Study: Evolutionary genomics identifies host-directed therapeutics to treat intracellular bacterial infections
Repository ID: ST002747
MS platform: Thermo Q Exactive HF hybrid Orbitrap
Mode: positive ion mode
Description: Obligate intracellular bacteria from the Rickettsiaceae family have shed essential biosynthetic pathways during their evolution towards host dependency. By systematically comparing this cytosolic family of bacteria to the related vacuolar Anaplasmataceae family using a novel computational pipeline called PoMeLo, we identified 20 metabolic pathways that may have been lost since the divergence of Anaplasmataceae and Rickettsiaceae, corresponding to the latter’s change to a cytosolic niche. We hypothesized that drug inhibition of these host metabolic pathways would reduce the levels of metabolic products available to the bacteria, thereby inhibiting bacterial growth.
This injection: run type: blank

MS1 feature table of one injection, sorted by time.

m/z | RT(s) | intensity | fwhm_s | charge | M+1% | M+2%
214.0699 | 186 | 7.8e4 | 6 | - | - | -
196.1181 | 187 | 1.2e5 | 29 | - | - | -
399.3581 | 187 | 7.7e4 | 17 | - | - | -
146.1539 | 187 | 7.9e5 | 8 | 1 | 10 | -
83.0605 | 188 | 1.1e6 | 5 | - | - | -
115.0502 | 188 | 6.5e4 | 18 | - | - | -
214.1467 | 189 | 1.1e5 | 11 | - | - | -
132.1019 | 190 | 1.0e6 | 5 | - | - | -
122.0964 | 190 | 4.8e5 | 66 | - | - | -
196.1210 | 190 | 9.1e4 | 2 | - | - | -
196.1556 | 190 | 1.3e5 | 8 | - | - | -
60.0446 | 191 | 1.1e6 | 12 | - | - | -
116.0706 | 191 | 7.8e5 | 28 | - | - | -
214.0342 | 192 | 1.2e5 | 5 | - | - | -
202.2165 | 192 | 6.4e4 | 4 | - | - | -
88.1121 | 192 | 6.7e5 | 35 | - | - | -
77.0391 | 194 | 2.3e5 | 36 | - | - | -
104.0644 | 195 | 8.4e5 | 2 | - | - | -
114.1277 | 195 | 4.1e5 | 13 | - | - | -
72.0808 | 195 | 6.0e5 | 2 | - | - | -
132.1019 | 195 | 1.1e6 | 4 | - | - | -
196.1895 | 195 | 8.3e4 | 3 | - | - | -
196.2223 | 195 | 7.6e4 | 5 | - | - | -
116.0706 | 196 | 7.5e5 | 3 | - | - | -
119.1258 | 196 | 5.8e5 | 17 | - | - | -
114.0914 | 197 | 7.9e5 | 2 | - | - | -
156.1383 | 197 | 7.1e5 | 8 | 1 | 14 | -
114.1277 | 197 | 6.0e5 | 5 | - | - | -
72.0808 | 197 | 5.8e5 | 4 | - | - | -
604.3839 | 197 | 8.4e4 | 7 | 1 | 58 | -
214.1052 | 198 | 1.2e5 | 16 | - | - | -
145.1335 | 199 | 1.0e5 | 8 | - | - | -
196.1540 | 199 | 9.9e4 | 5 | - | - | -
116.0706 | 199 | 7.6e5 | 2 | - | - | -
75.0633 | 200 | 8.5e4 | 11 | - | - | -
122.0964 | 200 | 4.6e5 | 3 | - | - | -
196.1590 | 200 | 3.3e5 | 125 | - | - | -
423.2884 | 200 | 1.8e5 | 15 | - | - | -
218.1537 | 200 | 1.3e5 | 167 | - | - | -
126.0601 | 200 | 9.8e4 | 10 | - | - | -
187.1440 | 200 | 2.1e5 | 7 | - | - | -
116.0706 | 201 | 6.5e5 | 3 | - | - | -
125.0345 | 201 | 1.3e5 | 17 | - | - | -
214.0310 | 201 | 1.2e5 | 10 | - | - | -
143.0866 | 202 | 2.0e5 | 16 | - | - | -
120.1292 | 202 | 9.7e4 | 11 | - | - | -
122.0964 | 202 | 4.8e5 | 4 | - | - | -
218.2114 | 202 | 1.3e5 | 5 | - | - | -
166.1226 | 202 | 8.2e4 | 6 | - | - | -
197.1677 | 203 | 1.6e5 | 9 | - | - | -
214.1451 | 203 | 1.1e5 | 13 | - | - | -
196.2193 | 203 | 1.0e5 | 5 | - | - | -
88.0757 | 204 | 7.3e5 | 12 | - | - | -
60.0446 | 204 | 1.1e6 | 10 | - | - | -
114.0914 | 204 | 9.4e5 | 11 | - | - | -
116.1070 | 205 | 4.9e5 | 27 | 1 | 9 | -
114.0662 | 205 | 3.9e5 | 2 | - | - | -
196.1800 | 205 | 2.9e5 | 9 | - | - | -
122.0750 | 205 | 2.1e5 | 15 | - | - | -
100.0393 | 205 | 2.0e5 | 16 | - | - | -
72.0808 | 205 | 6.6e5 | 11 | - | - | -
116.0706 | 205 | 9.5e5 | 21 | - | - | -
90.0550 | 205 | 4.1e5 | 63 | - | - | -
103.0581 | 205 | 1.6e5 | 15 | - | - | -
117.0659 | 205 | 1.3e5 | 19 | - | - | -
300.2896 | 205 | 9.5e4 | 13 | - | - | -
92.0369 | 206 | 6.5e5 | 47 | - | - | -
174.1277 | 206 | 8.6e4 | 23 | - | - | -
196.1552 | 206 | 1.3e5 | 13 | - | - | -
197.1672 | 207 | 1.2e5 | 3 | - | - | -
214.1087 | 207 | 1.1e5 | 6 | - | - | -
196.1491 | 207 | 6.4e4 | 9 | - | - | -
121.0910 | 208 | 5.5e5 | 16 | - | - | -
143.0729 | 208 | 2.1e5 | 8 | - | - | -
214.2166 | 208 | 7.1e4 | 31 | - | - | -
116.1070 | 208 | 3.9e5 | 96 | 1 | 12 | -
72.0444 | 208 | 1.3e5 | 49 | - | - | -
180.1383 | 208 | 1.1e5 | 6 | - | - | -
251.1277 | 208 | 7.2e4 | 9 | - | - | -
214.1120 | 209 | 8.5e4 | 4 | - | - | -
142.9964 | 209 | 7.0e4 | 37 | - | - | -
60.0447 | 210 | 1.1e6 | 2 | - | - | -
208.1541 | 210 | 2.1e5 | 26 | - | - | -
196.1612 | 210 | 3.0e5 | 31 | - | - | -
121.0396 | 210 | 1.3e5 | 13 | - | - | -
140.0472 | 210 | 7.3e4 | 8 | - | - | -
132.1019 | 210 | 1.1e6 | 13 | - | - | -
88.0757 | 210 | 7.3e5 | 19 | - | - | -
146.1175 | 210 | 3.8e5 | 8 | 1 | 12 | -
125.1073 | 210 | 1.5e5 | 23 | - | - | -
197.1673 | 210 | 1.4e5 | 6 | - | - | -
196.1500 | 210 | 6.9e4 | 5 | - | - | -
89.1154 | 210 | 6.5e4 | 13 | - | - | -
143.0729 | 211 | 2.0e5 | 4 | - | - | -
196.1555 | 211 | 1.2e5 | 9 | - | - | -
60.0447 | 211 | 8.9e5 | 3 | - | - | -
93.0448 | 211 | 6.4e4 | 17 | - | - | -
214.1051 | 212 | 1.2e5 | 5 | - | - | -
196.1779 | 213 | 2.2e5 | 5 | - | - | -
88.1121 | 213 | 1.0e6 | 17 | - | - | -
